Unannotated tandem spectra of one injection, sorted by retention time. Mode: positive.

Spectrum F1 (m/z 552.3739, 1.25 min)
strong (>30%): 494.3235 516.3085 526.2947 526.3501
medium (5-30%): 184.0723 385.2736 457.2319 467.2764 476.3170 504.2955 508.2859 529.3158 529.3375 552.3696

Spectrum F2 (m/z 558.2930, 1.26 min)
strong (>30%): 494.3241 526.2958 558.2960
medium (5-30%): 184.0739 385.2754 457.2269 467.2676 476.3226 499.2210 516.3030 526.3459 529.3272 552.3730
weak (<5%): 504.3037

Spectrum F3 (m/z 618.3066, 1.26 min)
strong (>30%): 558.2931 618.3120
medium (5-30%): 385.2761 494.3235 499.2236 502.2567 516.3110 526.2952 526.3538
weak (<5%): 104.1052 337.2038 457.2359 473.2000 529.3294

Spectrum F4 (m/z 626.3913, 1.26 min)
strong (>30%): 558.2928 568.3401 618.3094
medium (5-30%): 184.0711 337.2056 473.1940 494.3238 499.2256 502.2631 526.3004 626.3930
weak (<5%): 516.3126 550.3346 618.1995

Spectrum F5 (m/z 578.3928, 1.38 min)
strong (>30%): 520.3398
medium (5-30%): 184.0735 502.3300 578.3932
weak (<5%): 104.1075 451.1664 496.3398 561.2749

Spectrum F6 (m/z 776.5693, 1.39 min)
strong (>30%): 776.5721
medium (5-30%): 520.3383 590.4254 591.3547
weak (<5%): 133.0855 177.1118 221.1392 291.2299 502.3274 531.2468 573.4026 578.3983 590.3245 759.5438

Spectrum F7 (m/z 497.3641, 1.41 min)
strong (>30%): 184.0728 185.0758
medium (5-30%): 400.3426 479.3323
weak (<5%): 86.0973 124.9995 314.2773 454.3029 454.3754 495.7644

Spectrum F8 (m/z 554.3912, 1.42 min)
strong (>30%): 184.0726 496.3394
medium (5-30%): 497.3396 508.3395 554.3917
weak (<5%): 478.3295 490.3302 519.4036 537.4131

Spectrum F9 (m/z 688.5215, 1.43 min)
strong (>30%): 496.3402 688.5211
medium (5-30%): 133.0856 184.0729 503.3065
weak (<5%): 89.0597 177.1111 221.1384 459.2737 478.3297 508.3439 554.3904 671.4946 686.3253

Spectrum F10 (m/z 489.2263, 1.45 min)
strong (>30%): 59.0625 489.2302
medium (5-30%): 119.0851 209.1163 392.3448 472.2742
weak (<5%): 120.0899 229.0813 321.2403 416.2079 416.2263 418.3674 471.3524 487.6836

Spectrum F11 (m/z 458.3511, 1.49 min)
strong (>30%): 133.0853 315.1817 441.3161 458.3531
medium (5-30%): 119.0855 121.0649 165.0885 177.1103 263.2377 281.2466 291.2316 377.3412 405.3331 441.3566

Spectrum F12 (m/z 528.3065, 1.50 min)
strong (>30%): 491.3715 528.3103
medium (5-30%): 315.1811 387.2891 431.1696 441.3247 458.3440 473.3549 510.2929 511.3595
weak (<5%): 184.0744 291.2321 469.2713 493.3920

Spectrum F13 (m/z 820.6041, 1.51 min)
strong (>30%): 546.3565 570.3552
medium (5-30%): 184.0726 552.3440 820.6003
weak (<5%): 511.2675 518.3134 528.3439 635.3818

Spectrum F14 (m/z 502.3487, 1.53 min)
strong (>30%): 499.3493 502.3506
medium (5-30%): 184.0731 185.0769 186.0781 443.2748 478.3345 481.3403 496.3407
weak (<5%): 104.1068 187.0829 313.2721 419.2512 485.3432

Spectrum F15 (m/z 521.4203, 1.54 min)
strong (>30%): 459.2509 518.3251
medium (5-30%): 146.9819 313.2742 521.4198
weak (<5%): 184.0726 415.2237 457.7910 462.2529 503.4081

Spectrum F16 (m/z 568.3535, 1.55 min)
strong (>30%): 371.2293 556.4446
medium (5-30%): 498.3471 503.4145 509.2607 521.4232 522.3570 534.3000 539.4222
weak (<5%): 133.0851 177.1109 184.0745 391.3577 497.3459

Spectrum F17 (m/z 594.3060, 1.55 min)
strong (>30%): 568.3405 594.3090
medium (5-30%): 371.2293 478.2631 498.3464 509.2639 521.4202 534.2869 556.4423
weak (<5%): 104.1078 419.1914 449.1989 475.2158 522.3503

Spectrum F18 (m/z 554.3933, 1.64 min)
strong (>30%): 496.3397
medium (5-30%): 184.0736 478.3304 554.3948
weak (<5%): 104.1078 473.3465

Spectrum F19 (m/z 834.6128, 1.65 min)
strong (>30%): 496.3410 834.6174
medium (5-30%): 184.0730 478.3323 554.3934 635.3860
weak (<5%): 133.0863 177.1120 313.2742 518.3229

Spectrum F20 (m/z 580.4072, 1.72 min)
strong (>30%): 522.3563
medium (5-30%): 184.0733 504.3467 580.4106
weak (<5%): 104.1072

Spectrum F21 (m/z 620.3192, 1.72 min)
strong (>30%): 522.3571 620.3249
medium (5-30%): 184.0732 504.3451 560.3038 580.4081
weak (<5%): 104.1069 339.2176 339.2852 445.2054 475.2165 501.2308 504.2772

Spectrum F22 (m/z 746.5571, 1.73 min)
strong (>30%): 746.5648
medium (5-30%): 547.3331 620.3237
weak (<5%): 133.0855 177.1111 221.1376 475.2130 501.2278 503.3112 504.2798 522.3555 560.3035 729.5398 744.1932

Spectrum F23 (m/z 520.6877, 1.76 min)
strong (>30%): 184.0730 510.3563
medium (5-30%): 492.3461
weak (<5%): 124.9994

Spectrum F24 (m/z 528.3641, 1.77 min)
strong (>30%): 469.2932 510.3559 528.3635
medium (5-30%): 184.0721 520.3403
weak (<5%): 104.1070 179.0288 339.2892 425.2660 492.3464 502.3248 511.3478 511.3989 520.4117

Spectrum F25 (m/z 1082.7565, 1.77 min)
strong (>30%): 469.2913 528.3652 544.3378
medium (5-30%): 510.3581
weak (<5%): 339.2897 425.2636 485.2612 511.3469 520.3401 522.3541 528.4504 545.3391 560.3181 561.3115

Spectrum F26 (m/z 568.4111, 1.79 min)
strong (>30%): 184.0729 510.3569
medium (5-30%): 568.4110
weak (<5%): 195.1227 251.0476 363.2563 363.3044 492.3436 509.2671

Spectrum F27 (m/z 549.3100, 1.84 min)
strong (>30%): 485.2653 544.3384
medium (5-30%): 339.2887
weak (<5%): 59.0624 146.9816 184.0727 185.0748 441.2376 480.3449 492.3466 531.3638

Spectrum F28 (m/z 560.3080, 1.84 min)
strong (>30%): 485.2647 544.3382 549.3729
medium (5-30%): 184.0723 501.2454 549.2938 560.3102
weak (<5%): 185.0792 317.2712 319.2741 339.2922 437.1914 492.3400 531.3696

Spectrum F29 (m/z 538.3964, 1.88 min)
strong (>30%): 480.3441 523.3600
medium (5-30%): 184.0726 503.4103 505.3487 521.4191
weak (<5%): 185.0750 259.0132 391.3536 465.1789 467.3887 485.3967 523.2769 532.3375

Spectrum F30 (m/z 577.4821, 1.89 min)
strong (>30%): 371.2285 570.4596
medium (5-30%): 511.2805 570.3550 577.4825
weak (<5%): 133.0856 147.1145 165.1266 177.1115 283.1767 327.2032 512.3582 553.4325 559.4741

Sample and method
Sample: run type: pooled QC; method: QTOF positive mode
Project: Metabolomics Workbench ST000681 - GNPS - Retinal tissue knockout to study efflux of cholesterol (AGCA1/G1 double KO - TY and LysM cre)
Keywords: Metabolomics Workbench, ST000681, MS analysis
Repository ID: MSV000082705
